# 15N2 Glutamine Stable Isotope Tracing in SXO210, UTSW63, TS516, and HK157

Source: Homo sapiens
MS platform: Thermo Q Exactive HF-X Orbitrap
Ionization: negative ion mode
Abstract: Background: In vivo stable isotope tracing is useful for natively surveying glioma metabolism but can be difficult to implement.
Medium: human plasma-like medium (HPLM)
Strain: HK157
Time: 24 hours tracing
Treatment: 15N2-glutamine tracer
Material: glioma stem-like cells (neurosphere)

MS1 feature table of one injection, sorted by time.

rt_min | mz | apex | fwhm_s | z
15.43 | 143.107 | 6.6e4 | 11 | -
15.43 | 386.957 | 6.2e4 | 10 | -
15.43 | 89.044 | 6.0e4 | 10 | -
15.43 | 169.566 | 5.7e4 | 9 | -
15.43 | 136.991 | 4.5e4 | 9 | -
15.43 | 142.020 | 4.5e4 | 9 | -
15.43 | 77.633 | 4.3e4 | 13 | -
15.43 | 85.029 | 4.2e4 | 27 | -
15.44 | 400.966 | 1.6e5 | 10 | -
15.44 | 124.999 | 1.5e5 | 11 | -
15.44 | 94.982 | 1.2e5 | 6 | -
15.44 | 92.025 | 1.2e5 | 8 | -
15.44 | 96.009 | 1.2e5 | 11 | -
15.44 | 224.845 | 1.1e5 | 18 | -
15.44 | 84.009 | 1.1e5 | 7 | -
15.44 | 111.020 | 8.9e4 | 9 | -
15.44 | 184.961 | 7.9e4 | 11 | -
15.44 | 234.985 | 7.7e4 | 15 | -
15.44 | 123.056 | 7.3e4 | 7 | -
15.44 | 155.004 | 7.0e4 | 8 | -
15.44 | 93.018 | 7.0e4 | 10 | -
15.44 | 300.891 | 6.7e4 | 16 | -
15.44 | 173.957 | 6.3e4 | 11 | -
15.44 | 126.019 | 5.4e4 | 13 | -
15.44 | 168.687 | 4.5e4 | 9 | -
15.46 | 96.977 | 2.1e5 | 8 | -
15.46 | 182.964 | 1.9e5 | 15 | -
15.46 | 128.010 | 1.1e5 | 10 | -
15.46 | 256.236 | 9.8e4 | 9 | -
15.46 | 115.040 | 8.3e4 | 9 | -
15.46 | 384.691 | 6.8e4 | 13 | -
15.46 | 212.075 | 6.0e4 | 9 | -
15.46 | 129.019 | 5.2e4 | 9 | -
15.46 | 90.042 | 4.6e4 | 6 | -
15.48 | 96.969 | 3.2e5 | 10 | -
15.48 | 128.035 | 2.3e5 | 10 | -
15.48 | 256.991 | 1.5e5 | 8 | -
15.48 | 82.030 | 1.2e5 | 8 | -
15.48 | 164.011 | 1.1e5 | 8 | -
15.48 | 76.988 | 1.1e5 | 6 | -
15.48 | 87.009 | 9.8e4 | 9 | -
15.48 | 107.025 | 9.0e4 | 9 | -
15.48 | 299.002 | 7.5e4 | 9 | -
15.48 | 212.979 | 6.6e4 | 7 | -
15.48 | 330.860 | 5.7e4 | 11 | -
15.48 | 122.036 | 5.3e4 | 5 | -
15.48 | 114.980 | 4.1e4 | 5 | -
15.48 | 77.588 | 4.1e4 | 26 | -
15.50 | 126.017 | 7.5e5 | 15 | -
15.50 | 168.994 | 3.7e5 | 13 | -
15.50 | 109.040 | 3.7e5 | 9 | -
15.50 | 168.977 | 2.3e5 | 9 | -
15.50 | 156.991 | 2.2e5 | 9 | -
15.50 | 91.030 | 1.9e5 | 8 | -
15.50 | 86.025 | 1.8e5 | 9 | -
15.50 | 215.033 | 1.8e5 | 6 | -
15.50 | 164.061 | 1.6e5 | 10 | -
15.50 | 165.058 | 1.4e5 | 9 | -
15.50 | 134.036 | 1.3e5 | 8 | -
15.50 | 167.020 | 1.2e5 | 10 | -
15.50 | 132.056 | 1.2e5 | 7 | -
15.50 | 120.972 | 1.2e5 | 9 | -
15.50 | 112.999 | 9.8e4 | 9 | -
15.50 | 116.035 | 8.6e4 | 9 | -
15.50 | 392.863 | 8.3e4 | 8 | -
15.50 | 97.040 | 8.3e4 | 7 | -
15.50 | 122.967 | 8.2e4 | 14 | -
15.50 | 125.035 | 8.0e4 | 7 | -
15.50 | 96.985 | 8.0e4 | 9 | -
15.50 | 88.040 | 7.6e4 | 9 | -
15.50 | 244.982 | 7.5e4 | 9 | -
15.50 | 136.051 | 7.2e4 | 7 | -
15.50 | 124.051 | 7.1e4 | 8 | -
15.50 | 148.051 | 7.1e4 | 7 | -
15.50 | 110.036 | 7.0e4 | 7 | -
15.50 | 343.995 | 6.8e4 | 7 | -
15.50 | 210.931 | 5.3e4 | 8 | -
15.50 | 107.036 | 4.6e4 | 6 | -
15.52 | 115.076 | 3.1e5 | 13 | -
15.52 | 99.006 | 1.6e5 | 5 | -
15.52 | 208.934 | 1.2e5 | 7 | -
15.52 | 94.963 | 1.2e5 | 10 | -
15.52 | 232.924 | 1.0e5 | 8 | -
15.52 | 116.959 | 9.6e4 | 9 | -
15.52 | 114.019 | 9.6e4 | 7 | -
15.52 | 74.025 | 9.5e4 | 10 | -
15.52 | 117.019 | 7.9e4 | 15 | -
15.52 | 72.993 | 6.7e4 | 18 | -
15.52 | 129.056 | 6.3e4 | 5 | -
15.52 | 168.963 | 6.2e4 | 15 | -
15.52 | 101.042 | 5.6e4 | 10 | -
